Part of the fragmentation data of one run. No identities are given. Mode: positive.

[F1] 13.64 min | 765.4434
strong (>30%): 179.003 194.996 196.974 197.015 765.449
medium (5-30%): 170.978 180.984 196.010 198.994 229.004 264.263 286.212 487.229 762.746

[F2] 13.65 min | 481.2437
strong (>30%): 123.042 193.083 251.072 479.214 479.258 481.239
medium (5-30%): 137.133 207.114 252.071 295.159 353.193 420.232 478.226 478.315

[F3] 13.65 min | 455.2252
strong (>30%): 453.214 453.252 455.223
medium (5-30%): 113.051 151.082 181.087 187.034 193.078 198.005 211.088 254.123 346.274 381.804 399.802

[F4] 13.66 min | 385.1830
strong (>30%): 123.043 253.103 255.123 267.118 383.169 383.196 383.220 385.187
medium (5-30%): 164.080 183.065 193.085 197.077 211.099 327.151

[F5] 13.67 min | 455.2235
strong (>30%): 121.062 123.046 137.058 194.085 453.208 453.239 453.295 455.227
medium (5-30%): 153.052 195.070 229.083 267.168 278.106 323.149

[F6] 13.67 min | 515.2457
strong (>30%): 123.040 234.128 235.135 250.160 251.166
medium (5-30%): 137.054 181.086 195.101 205.087 223.080 325.157 512.505 513.243 513.265

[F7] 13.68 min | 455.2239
strong (>30%): 165.053 195.066 223.092 235.093 453.237 453.283 453.315 455.226
medium (5-30%): 139.076 221.113 235.128 269.136 307.147 335.240

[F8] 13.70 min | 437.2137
strong (>30%): 435.195 437.215
medium (5-30%): 80.023 123.043 124.048 151.075 195.102 197.087 251.125 252.103 268.165 352.193 435.154 435.300

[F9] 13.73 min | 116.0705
strong (>30%): 116.072
medium (5-30%): 92.945

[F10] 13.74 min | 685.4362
strong (>30%): 117.092 685.433
medium (5-30%): 123.043 181.087 191.146 269.138 427.797 525.358 600.879 682.457 682.501 683.306 683.373 683.518

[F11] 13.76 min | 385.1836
strong (>30%): 123.043 137.056 255.120 383.169 383.207 385.185
medium (5-30%): 80.951 179.104 195.100 197.076 237.112 256.133 309.133 327.155

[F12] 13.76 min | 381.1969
strong (>30%): 257.084 313.142
medium (5-30%): 123.046 163.075 177.090 183.059 209.072 215.058 241.049 251.127 305.205 314.150 379.179 379.243

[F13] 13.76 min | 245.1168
strong (>30%): 124.084 189.053
medium (5-30%): 115.964 121.033 131.046 133.973 158.961 173.061 188.074 190.059 194.852 201.133 217.868 227.069

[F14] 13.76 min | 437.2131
strong (>30%): 123.039 135.080 208.105 221.117 223.094 224.104 237.109 251.132 253.139 258.090 375.214 435.227 435.275 435.316

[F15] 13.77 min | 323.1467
strong (>30%): 281.080 323.147
medium (5-30%): 213.054 229.049 239.071 241.049 253.084 255.067 265.112 282.065 294.076 297.115 321.135 321.173

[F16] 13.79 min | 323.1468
strong (>30%): 281.082 282.079 323.146
medium (5-30%): 183.080 197.098 241.055 255.065 271.094 294.071 297.111 299.091 300.088 321.169 321.207

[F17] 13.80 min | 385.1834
strong (>30%): 123.041 137.058 383.169 383.206 385.183
medium (5-30%): 139.075 163.074 164.079 197.079 216.971 237.110 253.099 255.115 315.149

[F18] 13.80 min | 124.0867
strong (>30%): 124.087
weak (<5%): 84.042

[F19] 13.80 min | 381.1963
strong (>30%): 313.145
medium (5-30%): 123.041 162.069 181.085 197.076 245.086 257.079 295.108 314.148 319.227 321.183 379.182 379.218 379.245

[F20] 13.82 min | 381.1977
strong (>30%): 313.144 379.163 381.195
medium (5-30%): 123.042 139.073 195.101 209.080 257.079 267.119 295.158 309.134 314.151 321.171 379.113

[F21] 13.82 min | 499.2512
strong (>30%): 123.042 137.056 253.106 259.096 497.245 497.264 499.244
medium (5-30%): 175.038 179.073 193.083 197.077 235.135 369.184 496.238

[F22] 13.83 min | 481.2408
strong (>30%): 123.041 181.087 205.084 251.067 269.083 479.257 481.243
medium (5-30%): 137.058 191.071 249.105 281.131 413.215 479.292 479.332

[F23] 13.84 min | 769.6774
strong (>30%): 178.999 194.995 767.448 769.674
medium (5-30%): 137.061 196.107 196.973 211.098 230.005 427.232 537.400 539.398 766.446 767.587

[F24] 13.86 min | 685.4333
strong (>30%): 179.069 284.052 304.112 315.874 343.182 356.140 371.210 395.214 537.398 683.347 683.461 683.537 683.636
medium (5-30%): 193.086

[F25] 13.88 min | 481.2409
strong (>30%): 123.042 251.070 481.246
medium (5-30%): 179.067 205.111 209.078 213.062 226.221 291.166 295.155 309.162 478.212 479.234 479.290

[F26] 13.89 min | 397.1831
strong (>30%): 123.039 138.065 165.060 193.084 211.108 233.079 235.133 259.109 395.106 395.169 395.211 395.239 395.350 397.178

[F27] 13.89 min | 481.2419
strong (>30%): 251.067 479.259 481.243
medium (5-30%): 95.087 115.078 123.044 177.089 181.086 196.104 219.098 237.118 265.104 266.144 355.126

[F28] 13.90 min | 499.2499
strong (>30%): 123.041 137.056 181.079 497.235 497.269 499.256
medium (5-30%): 195.060 197.081 209.073 223.099 237.116 267.121 293.140 311.156

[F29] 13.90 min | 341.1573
strong (>30%): 209.080 281.094 339.145 339.177 339.343 341.162
medium (5-30%): 83.084 101.062 114.065 123.038 137.058 179.066 181.081 193.083

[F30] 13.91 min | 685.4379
strong (>30%): 685.430
medium (5-30%): 151.070 267.123 291.113 311.147 329.157 397.189 424.239 682.125 682.318 683.325 683.442 683.544 683.577

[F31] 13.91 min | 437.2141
strong (>30%): 155.075 164.083 173.134 176.120 177.087 197.078 211.088 237.108 251.164 349.255 435.206 435.274 435.298
medium (5-30%): 383.990

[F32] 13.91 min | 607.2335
strong (>30%): 349.142
medium (5-30%): 75.049 193.086 211.103 281.079 292.096 293.176 301.071 350.147 351.149 465.251 605.306 605.440 605.521

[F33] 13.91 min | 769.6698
strong (>30%): 164.985 179.005 194.994 196.974 215.001 766.444 767.473 769.678
medium (5-30%): 180.979 229.004 349.247 381.224 767.372 767.612

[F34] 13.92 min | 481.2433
strong (>30%): 251.066 481.246
medium (5-30%): 123.040 193.082 209.075 217.090 237.108 295.151 311.144 393.267 478.257 479.230 479.255 479.322

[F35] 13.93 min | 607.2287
strong (>30%): 349.142
medium (5-30%): 121.111 191.074 195.089 225.047 281.133 309.059 345.256 350.126 377.225 421.216 605.281 605.396 605.468

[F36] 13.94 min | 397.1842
strong (>30%): 191.072 209.078 211.092 395.206 395.248 397.180
medium (5-30%): 107.085 163.141 179.068 191.022 293.149 337.161 339.256 395.168

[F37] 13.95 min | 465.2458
strong (>30%): 123.042 163.072 184.141 207.102 217.078 307.119 422.951 440.306 441.325 441.822 463.191 463.230 463.271 463.304

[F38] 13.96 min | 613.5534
strong (>30%): 613.557
medium (5-30%): 181.081 208.111 221.076 251.157 287.084 293.263 311.145 313.158 367.174 408.258 423.166 611.226 611.534

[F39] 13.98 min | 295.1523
strong (>30%): 295.153
medium (5-30%): 81.070 123.041 158.967 160.036 177.089 179.065 179.103 195.091 235.085 237.114 251.720 293.141 293.180

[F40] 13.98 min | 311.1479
strong (>30%): 123.040 181.086 237.113 309.136 309.164
medium (5-30%): 98.981 109.103 137.052 177.084 179.068 182.092 228.047 243.077 253.104

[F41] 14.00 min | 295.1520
strong (>30%): 235.138 293.135 295.148
medium (5-30%): 174.093 179.102 195.109 209.110 213.057 221.115 237.116 238.117 252.931 254.291 293.210

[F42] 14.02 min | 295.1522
strong (>30%): 123.041 237.113 295.155
medium (5-30%): 124.047 177.088 179.069 179.108 181.073 184.107 195.098 213.053 227.112 235.125 293.112

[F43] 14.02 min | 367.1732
strong (>30%): 123.042 137.057 164.080 293.142 365.195 367.175
medium (5-30%): 135.078 179.067 195.099 209.076 235.133 237.106 307.155 307.198

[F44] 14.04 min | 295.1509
strong (>30%): 295.153
medium (5-30%): 90.974 123.042 158.968 177.092 179.070 179.106 195.095 235.134 237.110 293.139 293.181
weak (<5%): 205.087 236.133

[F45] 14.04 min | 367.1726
strong (>30%): 123.042 237.111 365.161 365.192 367.167
medium (5-30%): 109.023 136.042 151.075 183.067 209.077 243.067 293.139 293.200 307.149

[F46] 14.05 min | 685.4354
strong (>30%): 685.436

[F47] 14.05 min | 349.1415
strong (>30%): 349.144
medium (5-30%): 293.142
weak (<5%): 124.043 175.031 177.086 205.085 249.140 289.102 289.142 291.164 307.181 347.121 347.174 347.258

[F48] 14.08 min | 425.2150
strong (>30%): 137.058 423.199 425.214
medium (5-30%): 87.049 125.024 195.041 197.079 237.108 295.161 351.185 353.677 359.973 365.098 367.174

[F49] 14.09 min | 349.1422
strong (>30%): 349.145
medium (5-30%): 235.127 261.181 347.176 347.251
weak (<5%): 123.046 123.085 180.148 181.087 233.216 247.203 291.160 331.154 342.661

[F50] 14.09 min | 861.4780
strong (>30%): 583.256 861.482
medium (5-30%): 270.984 288.998 323.196 329.031 330.030 585.256 605.238 685.444
weak (<5%): 239.130 301.213 557.294 584.846

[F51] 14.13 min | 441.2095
strong (>30%): 121.063 137.057 239.093 403.191 439.194 439.236 441.211
medium (5-30%): 139.070 183.068 211.091 235.132 237.116 253.102 367.170

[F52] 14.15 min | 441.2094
strong (>30%): 123.043 137.058 237.112 439.231
medium (5-30%): 116.069 164.082 208.028 209.075 211.097 221.115 251.122 267.120 311.136 439.196

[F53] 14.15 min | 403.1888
strong (>30%): 334.126 335.127 403.187
medium (5-30%): 121.062 123.045 168.044 235.171 271.121 318.219 319.200 334.094 347.179 401.180 401.202

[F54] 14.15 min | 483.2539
strong (>30%): 123.041 252.080 481.250
medium (5-30%): 181.082 193.092 195.098 209.118 223.091 235.132 237.119 238.092 251.129 293.132 295.157

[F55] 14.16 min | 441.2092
strong (>30%): 123.040 137.058 439.180 439.234 441.214
medium (5-30%): 147.067 177.092 179.067 183.063 196.080 197.080 221.114 237.107 293.134

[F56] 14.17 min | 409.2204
strong (>30%): 267.114 321.133 407.195 407.217 407.283 409.221
medium (5-30%): 137.055 177.090 233.121 249.154 251.088 289.177 309.210 336.234

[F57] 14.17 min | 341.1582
strong (>30%): 81.071 209.079 339.146 341.157
medium (5-30%): 96.090 123.041 173.049 197.124 216.130 264.961 265.106 284.118 298.923 310.085

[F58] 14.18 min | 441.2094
strong (>30%): 123.041 197.080 439.231 441.213
medium (5-30%): 137.060 177.086 181.088 193.082 193.128 195.104 237.109 251.134 311.146 439.151

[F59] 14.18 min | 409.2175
strong (>30%): 407.211 409.219
medium (5-30%): 123.045 137.058 175.076 191.106 195.098 223.096 237.105 237.140 267.120 339.147 349.200 407.167

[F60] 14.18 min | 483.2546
strong (>30%): 481.264 483.253
medium (5-30%): 122.065 123.044 181.086 189.066 193.084 209.076 223.089 237.106 252.078 335.188 351.178 434.310

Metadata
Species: Citrus sinensis
Mass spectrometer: maXis 4G
Preparation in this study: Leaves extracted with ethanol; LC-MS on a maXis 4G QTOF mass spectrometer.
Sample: method: maXis 4G LC-MS; extract: ethanol; material: leaf
Project: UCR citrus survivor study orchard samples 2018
